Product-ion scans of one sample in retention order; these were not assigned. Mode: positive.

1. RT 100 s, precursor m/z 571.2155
109.026 6
142.053 23
169.035 6
179.101 5
194.117 19
197.075 6
213.055 8
253.123 12
276.141 5
289.100 37
305.086 10
310.083 8
320.137 8
364.182 15
408.129 10
409.154 94
410.072 7
410.164 58
449.129 10
466.226 15
494.227 7
571.211 100

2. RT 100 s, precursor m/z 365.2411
83.042 5
85.064 4
106.059 3
126.088 3
189.125 5
225.011 3
239.274 3
250.112 3
251.112 4
269.187 5
291.211 5
299.146 7
300.191 4
301.181 5
305.214 53
306.097 3
306.149 3
306.214 18
323.135 5
347.248 6
349.104 4
365.236 100

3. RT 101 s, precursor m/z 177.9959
51.021 47
52.019 10
56.977 100
58.973 5
68.975 6
78.031 33
106.027 26
107.028 4
118.023 4

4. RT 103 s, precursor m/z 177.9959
51.021 5
94.992 4
95.049 6
106.026 40
110.058 11
112.019 4
119.993 5
121.064 12
122.951 5
125.094 12
135.063 5
143.080 3
150.000 36
177.993 100

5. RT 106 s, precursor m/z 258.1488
96.044 5
105.066 12
110.057 8
122.056 5
133.063 13
133.102 6
135.078 4
148.075 6
149.094 5
150.089 99
151.092 8
163.109 5
175.109 4
181.095 4
199.108 14
200.111 5
213.123 11
223.110 4
230.150 9
240.135 70
241.134 16
258.145 100

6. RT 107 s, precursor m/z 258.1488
55.014 21
67.010 12
91.007 19
95.997 39
105.024 30
107.148 12
108.034 14
110.009 30
111.009 14
119.033 16
121.050 12
133.014 36
133.051 17
148.022 15
149.049 13
150.040 100
160.038 18
164.056 14
165.019 14
176.063 17
181.047 12
213.073 15

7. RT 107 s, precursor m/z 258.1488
67.010 34
68.007 13
69.023 13
80.003 20
91.007 84
92.009 15
93.024 14
94.021 14
95.997 65
96.037 24
103.005 34
105.022 100
107.026 21
107.038 21
115.004 21
117.016 12
133.012 14
144.908 16
153.021 11
173.003 15
186.033 11
199.074 13

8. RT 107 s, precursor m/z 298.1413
99.994 65
118.981 26
119.993 85
161.043 100
243.144 50
245.042 44
255.108 11
256.109 46
256.304 21
269.034 26
272.717 20
282.164 19

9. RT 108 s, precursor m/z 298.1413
105.021 57
119.982 100
131.017 61
165.040 34
189.050 26
227.012 18
254.092 50
256.085 44
256.119 35
257.112 41

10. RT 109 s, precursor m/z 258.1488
79.048 12
91.052 18
96.041 15
107.081 56
122.090 21
133.057 27
145.095 12
148.071 15
150.084 100
151.086 22
172.944 13
173.122 17
197.111 18
199.107 33
214.166 22
227.079 16
229.166 28
232.161 19
233.164 14
240.133 41
241.130 16
243.152 19

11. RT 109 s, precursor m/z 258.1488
54.029 54
67.048 61
68.045 31
69.027 59
79.051 77
81.063 27
82.066 29
91.047 49
94.057 53
96.036 100
101.015 27
103.050 51
105.065 77
111.023 42
117.062 28
119.077 33
121.092 51
122.050 28
123.076 24
135.062 25
165.060 42
183.079 44

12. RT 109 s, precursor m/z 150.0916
70.023 35
79.044 13
91.048 41
96.054 34
96.084 18
105.064 30
107.078 100
108.073 22
109.060 41
122.091 51
123.096 36
123.108 22
133.057 43
134.033 12
135.065 7
136.035 6
136.067 17

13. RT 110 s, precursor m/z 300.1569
95.089 6
116.105 10
119.038 16
124.074 13
151.080 2
152.096 1
153.098 9
156.079 11
159.086 7
159.114 5
173.104 21
182.112 8
186.118 14
187.091 21
216.146 4
219.098 3
273.176 13
300.156 100

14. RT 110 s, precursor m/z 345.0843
89.058 6
118.065 2
134.090 5
140.068 18
151.092 5
177.106 3
177.121 1
188.068 8
195.067 7
195.121 11
196.071 2
232.925 3
275.136 11
289.145 7
299.180 4
319.099 12
345.082 100

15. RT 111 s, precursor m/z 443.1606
152.030 63
153.031 15
164.031 6
184.002 100
186.004 17
219.035 8
257.222 6
278.119 8
282.146 15
283.142 6
284.173 6
314.112 34
315.112 11
316.119 13
316.138 6
327.214 6
355.138 10
401.154 6
403.201 8
425.142 16
428.262 8
443.159 36

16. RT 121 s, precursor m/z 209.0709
53.029 66
55.007 58
55.046 60
57.060 99
68.986 33
69.987 34
75.014 63
89.023 39
91.042 62
101.026 57
105.055 30
113.026 48
115.046 41
126.035 54
127.042 74
128.039 100
154.052 46
175.059 36
180.049 52
181.067 33
184.127 43
197.013 28

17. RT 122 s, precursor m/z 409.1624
83.039 79
96.030 13
111.105 51
209.102 26
266.165 25
289.091 100
290.089 41
291.056 15
300.169 14
305.026 17
311.119 23
395.228 92

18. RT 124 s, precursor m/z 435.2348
59.055 11
60.077 8
165.127 8
263.938 9
341.165 8
421.281 8
435.234 100

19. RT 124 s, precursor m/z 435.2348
60.052 56
132.036 39
140.068 100
171.112 13
218.159 61
239.157 15
253.042 23
257.185 8
259.143 97
269.973 6
311.108 43
311.145 56
326.126 40
334.095 10
382.191 17
391.187 47
394.106 15
417.169 24
421.269 35

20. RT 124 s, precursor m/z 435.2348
57.066 35
59.044 26
59.057 30
60.078 100
98.063 29
108.036 37
126.054 14
149.098 17
150.099 30
154.054 37
161.060 27
185.127 15
203.101 42
210.129 16
240.078 16
266.968 28
269.076 11
275.158 18
332.158 10
377.259 13
379.250 23
435.231 50

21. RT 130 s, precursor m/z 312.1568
58.029 100
81.022 51
119.991 44
130.104 36
133.018 34
137.032 51
145.010 69
157.070 32
174.030 47
193.036 96
207.010 44
213.104 63
252.078 47
260.933 25
266.998 46
287.078 23

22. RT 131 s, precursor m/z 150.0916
67.053 16
79.051 5
81.027 14
91.051 20
108.044 12
122.945 11
133.057 19
133.074 8
133.156 5
136.068 6
150.088 100

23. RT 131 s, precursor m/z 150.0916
67.039 45
67.053 11
68.993 33
69.031 36
79.052 23
91.051 15
93.052 18
105.068 10
106.068 26
119.052 45
122.090 70
123.043 25
133.062 28
138.064 21
150.088 100

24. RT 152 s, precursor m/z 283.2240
57.048 68
57.085 76
67.071 30
71.102 37
83.069 21
85.888 14
125.116 100
143.120 50
243.116 27

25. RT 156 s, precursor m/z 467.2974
89.061 4
98.966 1
133.085 2
134.088 1
183.099 2
184.097 4
283.165 1
307.184 7
308.184 1
311.176 5
321.202 2
325.197 21
326.201 4
339.205 2
370.224 1
386.121 1
450.174 1
451.356 1
467.297 100

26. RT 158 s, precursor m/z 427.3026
193.109 1
411.307 1
413.319 4
427.301 100

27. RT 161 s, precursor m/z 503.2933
139.078 2
192.067 1
199.141 2
201.084 1
205.083 8
206.082 1
216.180 1
219.093 1
347.184 12
348.178 3
361.196 11
362.190 4
391.381 1
439.308 1
442.517 1
444.327 1
462.172 2
474.539 1
503.293 100

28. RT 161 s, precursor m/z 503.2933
59.058 6
73.062 9
89.059 5
111.045 6
143.104 5
191.064 18
205.079 100
206.082 19
219.096 34
220.093 10
235.168 5
337.127 7
343.188 10
347.179 26
348.182 6
361.196 36
362.195 12
375.303 6
428.233 5
503.293 45

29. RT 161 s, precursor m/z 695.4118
96.068 2
154.082 3
289.154 2
417.838 3
680.355 2
691.756 2
692.665 3
695.408 100

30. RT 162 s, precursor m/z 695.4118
89.059 8
233.171 7
266.989 5
354.328 4
370.223 3
384.930 2
387.219 2
500.197 2
503.210 4
535.458 2
542.265 6
547.481 4
557.452 11
559.290 3
559.470 4
573.344 2
598.331 4
640.341 4
650.156 4
692.137 3
695.404 100

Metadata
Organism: Antarctic bacteria
Acquired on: Agilent QTOF
This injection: treatment: untreated control; medium: IMA
Dataset: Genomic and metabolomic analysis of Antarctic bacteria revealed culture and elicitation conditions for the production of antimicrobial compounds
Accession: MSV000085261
